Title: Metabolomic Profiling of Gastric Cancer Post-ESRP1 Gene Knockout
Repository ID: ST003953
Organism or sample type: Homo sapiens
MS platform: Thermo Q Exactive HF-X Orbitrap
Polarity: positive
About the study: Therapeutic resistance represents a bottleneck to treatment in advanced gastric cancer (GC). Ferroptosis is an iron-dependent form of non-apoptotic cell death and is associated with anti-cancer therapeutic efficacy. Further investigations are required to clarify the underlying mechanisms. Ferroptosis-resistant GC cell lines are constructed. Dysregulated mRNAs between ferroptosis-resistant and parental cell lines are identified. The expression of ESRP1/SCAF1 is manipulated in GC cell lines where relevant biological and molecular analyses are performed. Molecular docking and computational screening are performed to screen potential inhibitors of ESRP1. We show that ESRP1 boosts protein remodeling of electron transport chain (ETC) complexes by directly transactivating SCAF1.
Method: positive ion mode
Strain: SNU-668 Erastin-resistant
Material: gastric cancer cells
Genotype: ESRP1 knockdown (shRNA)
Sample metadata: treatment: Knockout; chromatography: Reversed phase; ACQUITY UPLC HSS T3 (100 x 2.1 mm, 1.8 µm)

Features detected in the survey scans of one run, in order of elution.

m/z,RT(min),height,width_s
261.2208,6.28,7.8e6,4
449.2864,6.28,7.8e6,3
444.3310,6.28,5.7e6,2
334.2136,6.28,4.1e6,3
335.2184,6.28,3.1e6,4
400.3057,6.28,1.9e6,2
766.5298,6.28,1.9e6,3
223.1537,6.28,1.8e6,13
720.5516,6.28,1.6e6,10
313.2365,6.28,1.5e6,4
452.3720,6.28,1.3e6,5
148.0967,6.28,1.3e6,11
267.1853,6.28,1.3e6,26
436.2379,6.28,1.2e6,21
131.0855,6.28,1.2e6,4
773.5864,6.28,8.2e5,6
526.2917,6.29,7.7e6,3
405.2600,6.29,5.7e6,3
746.5680,6.29,3.6e6,15
722.5034,6.29,2.6e6,2
385.2722,6.29,2.2e6,3
255.2428,6.29,2.1e6,3
322.2726,6.29,1.1e6,2
678.4778,6.29,3.4e6,3
311.2575,6.29,3.1e6,4
548.2732,6.29,2.6e6,3
111.0079,6.29,2.2e6,2
111.0204,6.29,2.1e6,19
317.2105,6.29,2.0e6,5
683.4330,6.29,1.8e6,2
139.0025,6.29,1.4e6,2
129.0182,6.29,1.4e6,6
727.4584,6.29,9.1e5,3
206.1385,6.29,8.9e5,3
551.3176,6.29,8.6e5,6
350.2294,6.29,7.7e5,2
441.1875,6.30,6.0e6,3
468.3075,6.30,4.5e6,3
634.4513,6.30,4.1e6,3
329.1578,6.30,2.0e6,2
639.4065,6.30,1.9e6,4
490.2894,6.30,1.3e6,4
281.1718,6.30,9.4e5,3
88.1278,6.30,9.3e5,19
276.2316,6.31,6.3e6,8
590.4250,6.31,6.1e6,2
382.4397,6.31,4.4e6,3
361.2726,6.31,4.4e6,3
454.3881,6.31,4.1e6,4
474.2580,6.31,2.0e6,5
568.3379,6.31,1.9e6,4
387.2886,6.31,1.3e6,4
227.2060,6.31,8.3e5,8
502.2920,6.32,1.3e7,3
517.3699,6.32,7.1e6,3
288.1985,6.32,7.1e6,5
452.2760,6.32,6.4e6,3
399.2707,6.32,5.9e6,3
544.3388,6.32,4.5e6,4
546.3988,6.32,4.5e6,3
503.3542,6.32,2.3e6,2
595.3807,6.32,2.1e6,4
336.2294,6.32,1.7e6,9
457.3119,6.32,1.6e6,3
566.3205,6.32,1.3e6,3
443.2966,6.32,1.2e6,2
324.2890,6.32,1.1e6,3
348.2866,6.32,1.0e6,2
546.2554,6.32,9.8e5,2
226.2163,6.32,9.3e6,5
237.1455,6.32,5.5e6,5
163.0724,6.32,4.6e6,5
551.3542,6.32,4.1e6,3
524.2739,6.32,3.9e6,4
308.2942,6.32,2.8e6,4
295.1872,6.32,2.5e6,3
459.3281,6.32,2.3e6,2
772.5830,6.32,2.1e6,9
107.9670,6.32,1.7e6,23
550.2894,6.32,1.5e6,2
292.2260,6.32,1.5e6,5
282.3676,6.32,1.4e6,8
298.2735,6.33,1.0e7,4
320.2553,6.33,8.8e6,11
369.2600,6.33,8.6e6,4
487.3592,6.33,6.4e6,4
427.3022,6.33,5.5e6,4
311.3131,6.33,5.0e6,18
507.3287,6.33,4.5e6,3
516.3046,6.33,4.5e6,3
528.3077,6.33,4.5e6,3
754.5367,6.33,3.9e6,12
338.3409,6.33,3.8e6,22
214.2162,6.33,3.4e6,4
84.0789,6.33,3.2e6,7
502.3729,6.33,2.8e6,3
282.2643,6.33,2.2e6,6
768.5505,6.33,1.7e6,15
82.9454,6.33,1.6e6,25
340.2405,6.33,1.5e6,29
